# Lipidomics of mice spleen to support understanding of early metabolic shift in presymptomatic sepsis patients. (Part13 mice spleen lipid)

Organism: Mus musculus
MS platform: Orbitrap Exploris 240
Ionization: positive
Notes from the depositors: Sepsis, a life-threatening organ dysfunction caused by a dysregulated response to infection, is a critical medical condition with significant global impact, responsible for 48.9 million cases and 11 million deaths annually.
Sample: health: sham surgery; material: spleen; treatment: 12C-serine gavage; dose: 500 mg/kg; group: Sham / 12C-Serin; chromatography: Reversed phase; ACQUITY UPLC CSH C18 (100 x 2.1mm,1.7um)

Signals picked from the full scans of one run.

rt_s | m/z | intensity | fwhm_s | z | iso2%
885 | 1008.364 | 2.1e6 | 3 | 1 | 86
885 | 966.263 | 6.4e5 | 4 | 1 | 82
886 | 904.759 | 7.1e5 | 7 | 1 | -
886 | 909.716 | 5.7e5 | 5 | 1 | -
886 | 847.293 | 4.2e5 | 4 | 1 | 38
886 | 937.745 | 3.5e5 | 5 | 1 | -
886 | 906.773 | 3.3e5 | 8 | 1 | -
886 | 911.731 | 2.7e5 | 7 | 1 | -
886 | 1422.273 | 2.1e5 | 13 | - | -
887 | 684.650 | 1.7e6 | 3 | 1 | 11
887 | 607.566 | 1.7e6 | 3 | 1 | 8
887 | 670.634 | 1.1e6 | 3 | 1 | -
887 | 341.305 | 1.0e6 | 3 | 1 | -
887 | 715.546 | 6.5e5 | 3 | 1 | -
887 | 698.665 | 6.1e5 | 3 | 1 | -
887 | 1473.337 | 5.3e5 | 17 | 1 | 88
887 | 1288.102 | 4.7e5 | 3 | 1 | -
887 | 960.822 | 4.5e5 | 5 | 1 | -
887 | 932.789 | 4.4e5 | 8 | 1 | -
887 | 846.293 | 4.2e5 | 5 | - | -
887 | 1472.335 | 3.6e5 | 11 | - | -
887 | 705.518 | 3.0e5 | 4 | - | -
887 | 732.540 | 2.3e5 | 5 | 1 | -
887 | 946.806 | 2.3e5 | 5 | 1 | -
887 | 777.517 | 2.3e5 | 3 | - | -
888 | 625.577 | 6.4e5 | 3 | 1 | -
888 | 935.730 | 4.5e5 | 6 | 1 | -
888 | 986.838 | 3.5e5 | 6 | 1 | -
888 | 709.528 | 3.5e5 | 3 | 1 | -
888 | 958.806 | 3.1e5 | 5 | 1 | -
888 | 930.772 | 5.6e5 | 8 | 1 | -
888 | 893.721 | 3.9e5 | 7 | 1 | -
888 | 824.711 | 2.5e5 | 3 | 1 | -
889 | 916.797 | 3.0e5 | 11 | 1 | -
889 | 688.639 | 2.7e5 | 5 | - | -
890 | 1208.292 | 2.2e6 | 5 | 1 | 46
890 | 919.736 | 4.3e5 | 10 | 1 | -
891 | 1368.183 | 8.2e5 | 4 | 1 | -
891 | 1304.423 | 7.6e5 | 3 | 1 | 108
891 | 1424.246 | 5.2e5 | 4 | 1 | -
891 | 888.767 | 4.9e5 | 9 | 1 | -
891 | 1303.419 | 4.4e5 | 3 | - | -
891 | 1159.185 | 2.8e5 | 4 | 1 | -
891 | 1290.419 | 6.4e5 | 3 | 1 | 103
891 | 914.783 | 5.1e5 | 10 | 1 | -
891 | 634.648 | 3.9e5 | 5 | 1 | -
891 | 1250.235 | 3.7e5 | 4 | 1 | 77
891 | 1161.183 | 3.5e5 | 4 | 1 | 43
891 | 802.389 | 2.6e5 | 3 | - | -
891 | 707.740 | 2.6e5 | 4 | 1 | -
891 | 908.791 | 2.5e5 | 5 | 1 | -
891 | 1249.236 | 2.5e5 | 3 | - | -
891 | 1284.327 | 2.4e5 | 5 | 1 | 77
891 | 1263.587 | 2.2e5 | 3 | - | -
891 | 1310.303 | 2.2e5 | 5 | 1 | 49
891 | 1308.305 | 2.0e5 | 4 | - | -
892 | 1458.232 | 1.5e6 | 11 | 1 | -
892 | 1458.327 | 2.1e5 | 7 | - | -
893 | 1279.333 | 8.4e5 | 4 | 1 | 74
893 | 1278.333 | 5.9e5 | 4 | - | -
893 | 1036.341 | 3.7e5 | 3 | 1 | 85
893 | 1335.396 | 3.6e5 | 3 | - | -
893 | 1205.351 | 2.2e5 | 3 | - | -
894 | 684.614 | 4.3e5 | 16 | 1 | -
895 | 723.734 | 1.6e6 | 4 | 1 | 14
895 | 632.634 | 1.4e6 | 4 | 1 | -
895 | 688.601 | 4.1e5 | 4 | 1 | -
895 | 709.720 | 3.4e5 | 4 | 1 | -
895 | 964.338 | 9.5e5 | 3 | - | -
895 | 891.705 | 3.2e5 | 10 | - | -
896 | 965.339 | 9.6e5 | 3 | 1 | 50
896 | 942.812 | 5.9e5 | 11 | - | -
897 | 744.654 | 2.2e6 | 8 | 1 | 16
897 | 738.550 | 1.1e6 | 24 | 1 | 26
897 | 1364.279 | 1.0e6 | 5 | 1 | -
897 | 788.678 | 6.2e5 | 8 | 1 | 18
897 | 786.701 | 5.2e5 | 11 | 1 | -
897 | 753.546 | 4.2e5 | 9 | 1 | 38
897 | 828.650 | 2.5e5 | 3 | 1 | -
897 | 732.617 | 1.2e6 | 5 | 1 | 13
897 | 800.716 | 5.9e5 | 19 | 1 | 20
897 | 757.648 | 3.6e5 | 7 | - | -
899 | 1147.327 | 6.8e5 | 5 | 1 | 60
899 | 1146.326 | 5.4e5 | 5 | - | -
899 | 886.752 | 3.6e5 | 10 | 1 | -
899 | 1400.265 | 1.3e6 | 17 | 1 | 55
899 | 833.583 | 1.1e6 | 4 | 1 | -
899 | 1398.266 | 8.1e5 | 16 | - | -
899 | 814.661 | 6.4e5 | 4 | - | -
899 | 710.630 | 3.6e5 | 4 | 1 | -
899 | 816.603 | 3.4e5 | 4 | - | -
899 | 794.620 | 3.4e5 | 4 | - | -
899 | 1454.329 | 2.9e5 | 18 | - | -
899 | 793.614 | 2.5e5 | 4 | - | -
900 | 1443.402 | 5.4e5 | 4 | - | -
900 | 1456.329 | 4.3e5 | 18 | 1 | 52
900 | 943.816 | 3.5e5 | 12 | - | -
900 | 1275.430 | 2.8e5 | 4 | 1 | 79
901 | 968.828 | 6.3e5 | 8 | 1 | -
901 | 912.767 | 5.1e5 | 9 | 1 | -
901 | 917.719 | 3.8e5 | 9 | 1 | -
902 | 1455.330 | 3.9e5 | 18 | - | -
903 | 1083.384 | 1.7e6 | 3 | 1 | 58
903 | 1082.383 | 1.5e6 | 4 | - | -
903 | 1399.267 | 1.0e6 | 17 | - | -
904 | 1040.282 | 4.3e5 | 3 | 1 | 86
904 | 906.774 | 2.9e5 | 7 | 1 | -
904 | 674.643 | 2.1e5 | 5 | - | -
905 | 652.661 | 5.5e5 | 3 | 1 | -
905 | 1378.443 | 5.2e5 | 4 | 1 | 96
905 | 1377.441 | 2.3e5 | 4 | - | -
905 | 838.671 | 6.1e5 | 3 | - | -
905 | 839.670 | 5.4e5 | 4 | - | -
905 | 1364.436 | 4.8e5 | 3 | 1 | 88
905 | 1338.323 | 4.7e5 | 3 | 1 | -
905 | 826.671 | 3.0e5 | 3 | 1 | -
905 | 203.086 | 3.0e5 | 4 | - | -
905 | 805.236 | 2.1e5 | 3 | 2 | -
906 | 920.312 | 3.6e5 | 4 | 1 | 92
906 | 853.682 | 3.0e5 | 5 | - | -
906 | 932.788 | 2.5e5 | 6 | 1 | -
907 | 1251.249 | 7.3e5 | 7 | - | -
907 | 1340.301 | 4.3e5 | 17 | 1 | 61
907 | 1253.247 | 3.0e5 | 7 | - | -
908 | 1353.344 | 4.6e5 | 3 | 1 | 82
908 | 1352.346 | 3.4e5 | 3 | - | -
908 | 1409.413 | 2.4e5 | 3 | - | -
908 | 1464.991 | 2.3e5 | 7 | 1 | -
909 | 1248.249 | 7.2e5 | 7 | 1 | -
909 | 1252.248 | 4.4e5 | 7 | - | -
909 | 926.759 | 2.4e5 | 5 | 1 | -
910 | 895.736 | 5.0e5 | 8 | 1 | -
910 | 1414.976 | 3.6e5 | 5 | 1 | 51
910 | 1491.008 | 1.3e6 | 5 | 1 | -
910 | 890.780 | 5.1e5 | 10 | 1 | -
910 | 921.751 | 4.5e5 | 9 | 1 | -
911 | 1054.297 | 2.1e6 | 4 | 1 | 96
911 | 1445.944 | 5.4e5 | 4 | 1 | 38
911 | 1110.361 | 3.3e5 | 3 | 1 | 93
912 | 918.810 | 4.9e5 | 7 | 1 | -
912 | 893.721 | 3.4e5 | 11 | - | -
912 | 1423.964 | 2.6e5 | 5 | 1 | 48
913 | 1292.385 | 1.4e6 | 3 | 1 | -
913 | 944.827 | 9.6e5 | 5 | 1 | -
913 | 1039.358 | 6.5e5 | 3 | 1 | 64
913 | 916.797 | 6.4e5 | 9 | 1 | -
913 | 1038.357 | 5.9e5 | 3 | - | -
913 | 888.766 | 5.0e5 | 10 | 1 | -
913 | 757.649 | 4.6e5 | 7 | - | -
913 | 371.240 | 3.7e5 | 30 | 1 | -
913 | 1350.445 | 3.1e5 | 3 | 1 | -
913 | 1338.300 | 2.9e5 | 11 | - | -
913 | 958.846 | 2.4e5 | 7 | 1 | -
913 | 992.884 | 2.3e5 | 4 | 1 | -
913 | 930.814 | 2.2e5 | 9 | 1 | -
914 | 1471.959 | 1.5e6 | 4 | 1 | 44
914 | 1449.980 | 8.9e5 | 4 | 1 | 49
914 | 970.844 | 6.1e5 | 12 | 1 | -
914 | 670.635 | 5.1e5 | 3 | 1 | -
914 | 936.823 | 3.6e5 | 5 | 1 | -
914 | 1493.932 | 3.2e5 | 3 | 1 | -
914 | 972.775 | 2.2e5 | 4 | 1 | -
914 | 942.815 | 2.1e5 | 8 | 1 | -
914 | 1348.448 | 2.0e5 | 3 | 1 | -
914 | 675.591 | 4.6e5 | 4 | 1 | -
914 | 691.564 | 2.3e5 | 3 | - | -
916 | 841.747 | 8.2e5 | 3 | 2 | -
916 | 841.246 | 4.8e5 | 3 | - | -
916 | 459.362 | 2.1e5 | 18 | - | -
917 | 906.851 | 2.4e5 | 8 | 1 | -
918 | 1466.493 | 2.0e6 | 3 | 1 | -
918 | 1493.022 | 1.2e6 | 5 | 1 | 38
918 | 1452.460 | 5.9e5 | 3 | 1 | -
918 | 1438.457 | 4.7e5 | 3 | 1 | -
918 | 914.783 | 4.3e5 | 10 | 1 | -
918 | 919.737 | 3.5e5 | 13 | - | -
918 | 1156.402 | 1.2e6 | 3 | 1 | 107
918 | 1451.458 | 3.0e5 | 3 | - | -
919 | 1115.300 | 2.1e5 | 3 | 1 | 71
920 | 712.645 | 4.0e5 | 13 | 1 | -
920 | 717.600 | 2.1e5 | 14 | 1 | -
920 | 768.708 | 2.2e5 | 14 | 1 | -
921 | 892.739 | 2.9e5 | 4 | 1 | -
921 | 1027.784 | 2.5e5 | 4 | 2 | -
922 | 994.331 | 2.2e5 | 5 | 1 | 77
924 | 764.676 | 3.4e5 | 5 | 1 | 20
924 | 870.696 | 2.3e5 | 4 | 1 | -
924 | 926.762 | 2.2e5 | 4 | 1 | -
925 | 1443.006 | 1.0e6 | 7 | 1 | 40
925 | 1447.960 | 2.5e5 | 6 | 1 | 53
926 | 878.256 | 1.3e6 | 4 | 2 | -
926 | 1128.316 | 1.3e6 | 3 | 1 | -
926 | 1366.404 | 7.4e5 | 4 | 1 | -
926 | 790.692 | 3.3e5 | 7 | 1 | -
926 | 1185.379 | 2.6e5 | 3 | 1 | 70
927 | 1473.975 | 9.7e5 | 5 | 1 | 45
927 | 798.676 | 2.2e5 | 3 | 1 | -
928 | 1451.995 | 6.9e5 | 4 | 1 | 36
928 | 920.756 | 4.9e5 | 8 | 1 | -
928 | 1112.375 | 3.8e5 | 3 | 1 | 89
928 | 946.842 | 2.3e5 | 9 | 1 | -
928 | 918.811 | 2.1e5 | 7 | 1 | -
928 | 756.702 | 5.6e5 | 4 | 1 | 16
928 | 946.771 | 3.8e5 | 7 | 1 | -
928 | 623.002 | 3.3e5 | 4 | 2 | -
928 | 925.713 | 2.2e5 | 9 | 1 | -
928 | 858.756 | 2.1e5 | 5 | 1 | -
929 | 1495.037 | 1.2e6 | 5 | 1 | 41
929 | 816.708 | 6.2e5 | 6 | 1 | 24
929 | 872.771 | 2.3e5 | 6 | 1 | -
929 | 837.638 | 2.1e5 | 6 | 1 | -
929 | 1478.009 | 2.1e5 | 5 | 1 | 38
930 | 821.663 | 2.8e5 | 5 | 1 | -
932 | 1231.421 | 9.0e5 | 3 | 1 | 71
932 | 1230.421 | 7.3e5 | 4 | - | -
933 | 842.723 | 8.4e5 | 5 | 1 | 21
933 | 847.678 | 4.8e5 | 6 | 1 | 19
933 | 898.786 | 4.0e5 | 5 | 1 | 27
933 | 863.653 | 3.2e5 | 6 | 1 | 23
935 | 915.265 | 2.3e6 | 4 | 2 | -
935 | 868.739 | 1.8e6 | 5 | 1 | 26
935 | 873.695 | 9.1e5 | 5 | 1 | 24
935 | 889.669 | 6.4e5 | 5 | 1 | 29
935 | 961.818 | 3.8e5 | 4 | 1 | 24
935 | 910.787 | 3.5e5 | 6 | 1 | -
935 | 925.805 | 3.0e5 | 7 | - | -
935 | 481.413 | 2.6e5 | 4 | 2 | -
937 | 1440.423 | 4.1e5 | 3 | 1 | -
938 | 899.710 | 2.4e6 | 4 | 1 | 20
938 | 915.684 | 1.9e6 | 4 | 1 | 26
938 | 950.817 | 1.8e6 | 4 | 1 | 25
938 | 936.802 | 1.1e6 | 3 | 1 | 27
938 | 924.801 | 5.1e5 | 7 | - | -
939 | 922.785 | 8.4e5 | 3 | 1 | -
939 | 1202.334 | 9.9e5 | 3 | 1 | -
939 | 1258.397 | 2.1e5 | 3 | 1 | -
940 | 1445.021 | 4.8e5 | 6 | 1 | 50
940 | 944.770 | 4.1e5 | 4 | 1 | 27
940 | 830.725 | 2.6e5 | 5 | 1 | -
941 | 1471.037 | 2.3e6 | 5 | 1 | 41
941 | 1475.991 | 4.5e5 | 5 | 1 | 43
941 | 1454.012 | 2.6e5 | 4 | 1 | 34
941 | 1187.395 | 2.2e5 | 3 | 1 | 72
941 | 908.749 | 1.2e6 | 4 | 1 | 22
941 | 863.693 | 3.6e5 | 4 | 1 | 37
941 | 856.739 | 2.3e5 | 7 | 1 | -
942 | 885.674 | 2.1e6 | 4 | 1 | 22
942 | 922.767 | 1.8e6 | 4 | 1 | 21
942 | 901.648 | 9.6e5 | 4 | 1 | 28
942 | 1497.053 | 4.9e5 | 5 | 1 | 40
942 | 978.834 | 2.0e5 | 11 | 1 | -
943 | 745.629 | 2.4e5 | 5 | 1 | -
943 | 740.676 | 5.5e5 | 6 | 1 | 17
943 | 766.693 | 4.3e5 | 5 | 1 | 27
943 | 796.740 | 2.7e5 | 9 | 1 | -
944 | 927.730 | 2.6e5 | 11 | 1 | 23
944 | 771.648 | 2.3e5 | 4 | - | -
945 | 1304.440 | 5.8e5 | 3 | 1 | -
946 | 792.708 | 1.3e6 | 5 | 1 | 19
946 | 797.664 | 7.0e5 | 4 | 1 | 16
946 | 813.638 | 3.9e5 | 5 | 1 | 18
946 | 834.755 | 2.9e5 | 5 | 1 | -
947 | 848.770 | 6.5e5 | 5 | 1 | 17
947 | 823.679 | 1.4e6 | 5 | 1 | 15
947 | 874.785 | 1.2e6 | 7 | 1 | 21
947 | 839.655 | 6.8e5 | 5 | 1 | 28
947 | 860.771 | 5.7e5 | 6 | 1 | -
947 | 948.791 | 2.9e5 | 11 | 1 | -
948 | 920.771 | 1.3e6 | 5 | 1 | -
948 | 925.726 | 5.4e5 | 5 | 1 | -
948 | 941.700 | 4.7e5 | 5 | 1 | -
948 | 976.832 | 4.0e5 | 4 | 1 | -
948 | 962.818 | 2.4e5 | 5 | 1 | -
949 | 637.018 | 2.8e5 | 4 | 2 | -
950 | 865.669 | 2.1e6 | 5 | 1 | 25
950 | 886.787 | 1.4e6 | 7 | 1 | 24
951 | 873.768 | 1.2e6 | 7 | - | -
951 | 877.717 | 1.1e6 | 7 | - | -
951 | 1276.353 | 7.1e5 | 5 | 1 | -
951 | 1334.416 | 2.4e5 | 3 | 1 | -
953 | 1473.053 | 4.3e5 | 4 | 1 | 41
953 | 1447.039 | 3.9e5 | 5 | 1 | -
953 | 966.848 | 2.9e5 | 5 | 1 | -
953 | 754.692 | 2.6e5 | 8 | - | -
953 | 960.688 | 2.5e5 | 5 | - | -
953 | 1262.414 | 2.1e5 | 3 | - | -
954 | 937.797 | 3.4e5 | 5 | - | -
954 | 911.783 | 2.9e5 | 8 | - | -
954 | 878.721 | 2.7e5 | 7 | - | -
954 | 1176.320 | 2.3e5 | 4 | 2 | -
954 | 748.548 | 2.2e5 | 5 | - | -
955 | 203.086 | 3.8e5 | 6 | - | -
955 | 980.862 | 2.6e5 | 6 | 1 | -
955 | 969.714 | 2.5e5 | 4 | 1 | -
955 | 727.644 | 2.2e5 | 6 | - | -
955 | 728.659 | 2.0e6 | 9 | 1 | 14
955 | 683.601 | 1.3e6 | 9 | 1 | 10
955 | 1379.460 | 5.6e5 | 3 | 1 | 74
955 | 1378.457 | 4.1e5 | 3 | - | -
955 | 726.643 | 2.5e5 | 7 | - | -
956 | 742.675 | 2.2e6 | 10 | 1 | 19
956 | 920.770 | 1.6e6 | 4 | 1 | -
956 | 976.832 | 5.5e5 | 3 | 1 | -
956 | 941.700 | 4.8e5 | 5 | 1 | -
956 | 495.428 | 3.5e5 | 3 | 2 | -
956 | 806.723 | 3.2e5 | 6 | 1 | -
956 | 962.817 | 2.9e5 | 5 | 1 | -
957 | 946.786 | 8.1e5 | 4 | 1 | -
957 | 925.727 | 5.7e5 | 4 | 1 | -
957 | 989.848 | 4.9e5 | 4 | 1 | 25
957 | 951.741 | 3.4e5 | 3 | 1 | -
957 | 1002.849 | 2.5e5 | 3 | 1 | -
957 | 721.553 | 1.0e6 | 9 | 1 | 15
957 | 832.739 | 5.0e5 | 6 | 1 | 30
957 | 967.715 | 2.5e5 | 5 | 1 | -
958 | 837.694 | 2.2e5 | 5 | 1 | -
959 | 226.951 | 2.8e5 | 53 | - | -
960 | 858.755 | 1.0e6 | 5 | 1 | -
960 | 863.710 | 4.6e5 | 5 | 1 | 21
960 | 825.769 | 3.5e5 | 9 | 1 | -
960 | 879.686 | 2.7e5 | 5 | 1 | -
961 | 1026.293 | 2.2e6 | 3 | 2 | -
961 | 1213.330 | 2.2e5 | 4 | 2 | -
961 | 884.770 | 8.1e5 | 4 | 1 | -
961 | 889.725 | 3.8e5 | 5 | 1 | -
963 | 1351.373 | 7.8e5 | 3 | 1 | 80
963 | 1350.372 | 5.1e5 | 3 | - | -
963 | 1004.864 | 2.1e5 | 4 | 1 | 50
964 | 901.726 | 1.5e6 | 4 | 1 | -
964 | 927.742 | 1.4e6 | 4 | 1 | 18
964 | 952.833 | 1.3e6 | 4 | 1 | -
964 | 799.679 | 1.1e6 | 4 | 1 | 21
964 | 917.700 | 1.0e6 | 5 | - | -
964 | 943.716 | 9.5e5 | 4 | 1 | -
964 | 938.818 | 6.1e5 | 4 | - | -
964 | 824.767 | 5.8e5 | 9 | - | -
964 | 964.834 | 5.7e5 | 4 | 1 | 34
964 | 815.652 | 5.6e5 | 4 | 1 | 18
964 | 950.813 | 4.9e5 | 6 | 1 | -
965 | 850.783 | 1.5e6 | 5 | 1 | 20
965 | 978.848 | 1.2e6 | 4 | 1 | 25
965 | 768.708 | 8.8e5 | 7 | 1 | 23
965 | 836.771 | 5.8e5 | 4 | 1 | -
965 | 1452.477 | 2.8e5 | 3 | - | -
965 | 723.533 | 2.3e5 | 7 | 2 | -
966 | 841.668 | 2.1e6 | 5 | 1 | 22
966 | 1453.478 | 4.3e5 | 4 | 1 | 69
967 | 900.280 | 6.9e5 | 3 | 1 | -
967 | 887.785 | 4.2e5 | 7 | - | -
967 | 894.811 | 2.3e5 | 5 | - | -
968 | 1063.302 | 2.0e6 | 5 | 2 | -
968 | 817.607 | 2.3e5 | 5 | - | -
969 | 452.395 | 3.9e5 | 9 | - | -
969 | 528.411 | 3.2e5 | 27 | - | -
969 | 701.524 | 2.2e5 | 8 | - | -
969 | 760.463 | 2.9e5 | 19 | - | -
969 | 258.098 | 2.2e5 | 21 | - | -
970 | 203.086 | 1.1e6 | 5 | - | -
970 | 913.796 | 6.9e5 | 5 | - | -
970 | 962.703 | 4.9e5 | 5 | 1 | 51
970 | 971.730 | 4.6e5 | 3 | 1 | -
970 | 886.785 | 4.3e5 | 5 | - | -
970 | 912.799 | 4.2e5 | 4 | - | -
970 | 774.690 | 3.6e5 | 11 | - | -
970 | 731.539 | 3.3e5 | 5 | - | -
970 | 218.195 | 3.2e5 | 4 | - | -
970 | 227.451 | 2.8e5 | 6 | - | -
970 | 946.718 | 2.8e5 | 7 | - | -
970 | 695.023 | 2.6e5 | 8 | - | -
970 | 758.668 | 2.6e5 | 9 | - | -
971 | 982.879 | 8.7e5 | 5 | - | -
971 | 968.863 | 6.9e5 | 5 | 1 | -
971 | 616.463 | 2.8e5 | 10 | - | -
971 | 223.064 | 2.5e5 | 16 | - | -
971 | 514.395 | 2.3e5 | 18 | - | -
971 | 961.699 | 2.2e5 | 3 | - | -
971 | 935.682 | 4.6e5 | 5 | 1 | -
971 | 804.490 | 2.7e5 | 70 | - | -
972 | 896.770 | 1.9e6 | 3 | 1 | -
972 | 922.786 | 1.9e6 | 4 | 1 | -
972 | 939.813 | 6.5e5 | 7 | - | -
972 | 473.377 | 2.3e5 | 26 | - | -
973 | 952.833 | 9.2e5 | 4 | 1 | -
973 | 978.848 | 7.2e5 | 4 | 1 | -
973 | 901.727 | 5.9e5 | 3 | 1 | -
973 | 948.801 | 5.6e5 | 14 | 1 | -
973 | 938.817 | 3.3e5 | 3 | - | -
973 | 964.833 | 2.9e5 | 3 | - | -
973 | 980.863 | 9.5e5 | 5 | 1 | -
973 | 927.743 | 5.5e5 | 4 | 1 | -
973 | 1424.392 | 5.0e5 | 3 | 1 | -
973 | 943.717 | 4.1e5 | 3 | 1 | -
973 | 966.847 | 4.1e5 | 4 | 1 | -
973 | 946.734 | 3.4e5 | 9 | - | -
973 | 917.700 | 3.3e5 | 3 | 1 | -
973 | 787.677 | 2.3e5 | 5 | 1 | -
973 | 1481.457 | 2.1e5 | 3 | 1 | 102
974 | 929.757 | 7.4e5 | 11 | 1 | -
974 | 782.723 | 5.9e5 | 9 | 1 | -
974 | 808.739 | 4.4e5 | 5 | 1 | -
